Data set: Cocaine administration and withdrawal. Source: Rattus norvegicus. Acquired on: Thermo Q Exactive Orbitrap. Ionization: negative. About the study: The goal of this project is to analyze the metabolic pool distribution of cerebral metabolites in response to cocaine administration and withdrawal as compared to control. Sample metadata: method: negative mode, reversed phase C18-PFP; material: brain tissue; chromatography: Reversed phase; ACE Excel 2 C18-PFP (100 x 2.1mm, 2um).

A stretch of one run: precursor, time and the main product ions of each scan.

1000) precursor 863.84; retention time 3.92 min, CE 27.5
strong (>30%): 841.79 847.83 853.55
medium (5-30%): 764.20 799.62 803.39 809.64 819.56 837.81 838.62 842.77 843.57 844.35 845.83 847.17 848.64 851.56 852.18 854.24
weak (<5%): 725.60 754.14 761.24 774.06 779.97 784.21 789.78 797.50 804.49 810.44 813.33 814.01 825.60 832.02 835.78 836.59 840.05

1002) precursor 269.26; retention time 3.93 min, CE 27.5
strong (>30%): 225.01
weak (<5%): 181.17 226.20 251.18

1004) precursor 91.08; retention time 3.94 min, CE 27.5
strong (>30%): 91.06
medium (5-30%): 58.95 70.96
weak (<5%): 89.02

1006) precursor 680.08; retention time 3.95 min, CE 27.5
strong (>30%): 669.30
medium (5-30%): 661.68
weak (<5%): 423.15 662.43 664.57 665.25 668.50

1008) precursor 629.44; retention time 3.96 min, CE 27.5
strong (>30%): 593.60 596.70 602.69 610.90 613.90 614.79 616.62 617.42
medium (5-30%): 366.40 545.59 559.38 560.52 567.34 580.63 581.70 585.24 587.98 588.72 590.78 594.69 597.34 599.30 600.14 611.99 618.64 619.51
weak (<5%): 212.08 423.87 425.14 437.35 529.79 554.37 556.20 603.38 605.23 608.67

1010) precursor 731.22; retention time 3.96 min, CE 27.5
strong (>30%): 668.44 675.99
medium (5-30%): 518.84 578.37 613.21 639.93 671.19 686.18 687.20 688.48 712.42 713.36
weak (<5%): 232.49 264.54 364.27 431.38 455.25 496.33 520.28 605.08 618.03 620.59 626.33 645.38 653.86 658.67 670.52 672.82 694.56 699.31 700.49 701.62 709.16 711.25 719.11 722.07

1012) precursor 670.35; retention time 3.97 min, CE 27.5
strong (>30%): 637.83 643.42 654.62 657.07 658.17
medium (5-30%): 366.45 437.24 482.47 581.20 607.05 615.81 618.62 626.31 627.36 629.29 631.08 631.86 633.93 634.68 635.77 637.19 639.92 641.25 651.27 660.40 661.79
weak (<5%): 388.18 533.49 551.34 614.56 625.16 639.07 648.35 652.23 653.21 655.68

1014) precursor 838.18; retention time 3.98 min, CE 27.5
strong (>30%): 775.38 797.04 818.59 821.55 822.56 823.37 825.85
medium (5-30%): 723.61 741.55 749.36 763.71 766.73 767.89 770.88 776.02 777.37 778.38 782.83 783.52 792.60 800.18 804.66 813.70 817.24 819.53 824.38
weak (<5%): 677.75 733.95 745.32 760.79 774.22 801.50 803.47 806.16 808.86 815.52

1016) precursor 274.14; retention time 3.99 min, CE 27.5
strong (>30%): 230.13
medium (5-30%): 231.20
weak (<5%): 200.13 229.17 244.94 255.11

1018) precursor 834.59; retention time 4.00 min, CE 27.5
strong (>30%): 801.03 808.12 814.53 817.83 818.49 823.94 824.67
medium (5-30%): 462.19 700.21 728.61 734.54 735.19 744.89 760.50 766.27 768.35 771.11 773.91 785.48 789.84 805.20 811.70 812.45 813.55 816.73 819.19 822.03
weak (<5%): 558.15 637.96 696.44 750.60 769.53 770.34 779.83 796.34 806.86

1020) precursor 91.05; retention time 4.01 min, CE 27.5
strong (>30%): 90.88
medium (5-30%): 59.02 70.98
weak (<5%): 88.92

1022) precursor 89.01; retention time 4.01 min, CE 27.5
strong (>30%): 88.91

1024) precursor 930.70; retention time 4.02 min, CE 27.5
strong (>30%): 886.18 889.79 918.34
medium (5-30%): 487.18 488.01 496.16 497.01 838.48 843.38 844.27 876.01 876.88 879.81 880.47 890.70 908.23 909.02 912.44 913.39 914.42
weak (<5%): 472.43 473.20 481.16 767.22 834.31 837.41 845.06 850.93 887.42 893.02 897.86 899.23 903.71 911.23 915.46 919.09

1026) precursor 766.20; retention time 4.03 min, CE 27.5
strong (>30%): 725.64 735.62 741.70 745.55 746.28 751.67 756.33
medium (5-30%): 687.14 697.25 707.17 711.96 713.62 721.69 726.65 729.58 731.92 739.33 740.36 742.37 744.41 749.86 750.64 752.33
weak (<5%): 429.12 501.39 687.78 705.13 708.03 716.04 717.77 722.68 730.64 738.33 747.23 748.60 754.11

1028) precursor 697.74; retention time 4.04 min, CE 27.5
strong (>30%): 664.48
medium (5-30%): 659.92 665.27 684.28
weak (<5%): 305.87 472.32 487.13 487.81 496.50 606.19 632.67 653.16 657.54 667.53 676.15 678.38 680.88 686.13

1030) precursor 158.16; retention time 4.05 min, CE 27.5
strong (>30%): 158.18
medium (5-30%): 157.31

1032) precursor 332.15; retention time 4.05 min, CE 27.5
strong (>30%): 244.99
medium (5-30%): 211.01 246.13
weak (<5%): 119.83 167.09 212.01 286.91 287.96 289.05 313.16 314.08

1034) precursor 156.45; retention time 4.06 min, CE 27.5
strong (>30%): 156.29
weak (<5%): 85.07 102.11 114.10 124.90 127.00 137.04 139.10 140.06

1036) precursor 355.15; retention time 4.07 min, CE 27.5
strong (>30%): 311.22
medium (5-30%): 237.11
weak (<5%): 165.04 193.10 240.00 267.21 283.16

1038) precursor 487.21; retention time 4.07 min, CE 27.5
strong (>30%): 324.25 443.06 468.29 469.35
medium (5-30%): 166.82 168.06 189.14 283.25 323.17 344.16 357.53 363.01 364.44 368.45 384.12 388.06 408.22 414.82 416.14 418.88 424.29 425.23 441.31 442.07 444.24 451.37 456.13 464.37 470.36 485.62
weak (<5%): 151.99 306.12 392.38 428.91 436.43 454.31

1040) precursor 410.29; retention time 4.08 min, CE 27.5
strong (>30%): 281.10 392.15
medium (5-30%): 128.01 282.24 366.38 393.23
weak (<5%): 289.26 296.30 315.28 320.11 367.36

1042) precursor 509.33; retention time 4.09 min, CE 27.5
strong (>30%): 491.25
medium (5-30%): 389.35 390.33 473.24 474.38 492.33
weak (<5%): 447.26 448.31 508.99

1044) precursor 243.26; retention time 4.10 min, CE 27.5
strong (>30%): 78.90
medium (5-30%): 225.08
weak (<5%): 181.14 183.01 197.09 198.11 199.07 211.08 212.93 224.01 226.33 227.04

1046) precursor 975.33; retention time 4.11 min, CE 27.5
strong (>30%): 487.21 567.24
weak (<5%): 549.18

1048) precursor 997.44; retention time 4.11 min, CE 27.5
strong (>30%): 589.26
medium (5-30%): 509.26
weak (<5%): 491.34 510.36 571.36 590.33 979.45

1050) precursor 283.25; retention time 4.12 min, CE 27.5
strong (>30%): 221.21 265.17
medium (5-30%): 222.15 266.27
weak (<5%): 239.24

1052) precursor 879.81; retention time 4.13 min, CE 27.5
strong (>30%): 492.24 493.23 618.46 619.41 675.64 779.46
medium (5-30%): 494.30 510.20 511.18 526.91 601.52 620.68 676.54 696.92 697.53 722.48 724.95 726.04 738.38 739.25 752.66 756.41 761.21 762.21 774.60 775.72 780.42 803.48 811.09 848.97 851.23 857.83 865.65 868.51 870.62 871.22

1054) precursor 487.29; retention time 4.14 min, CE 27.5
strong (>30%): 324.33 468.16 469.23
medium (5-30%): 229.03 235.17 289.35 302.39 312.41 323.34 325.04 326.10 331.97 348.38 359.60 365.26 372.23 379.94 387.19 389.25 398.05 411.45 412.35 413.66 417.15 423.20 442.48 443.30 444.05 446.41 447.12 450.47 452.17 456.62 462.30 464.20 470.17

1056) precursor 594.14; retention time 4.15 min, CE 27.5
strong (>30%): 496.30 514.28 576.32
medium (5-30%): 497.34 515.44 577.22
weak (<5%): 292.14 479.31 528.27 529.10 531.34 532.67 549.16 550.30 551.30 575.18

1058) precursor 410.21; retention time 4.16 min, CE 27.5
strong (>30%): 281.23 392.21
medium (5-30%): 128.03 282.22 366.35 393.23
weak (<5%): 305.01 348.31 365.19 367.39
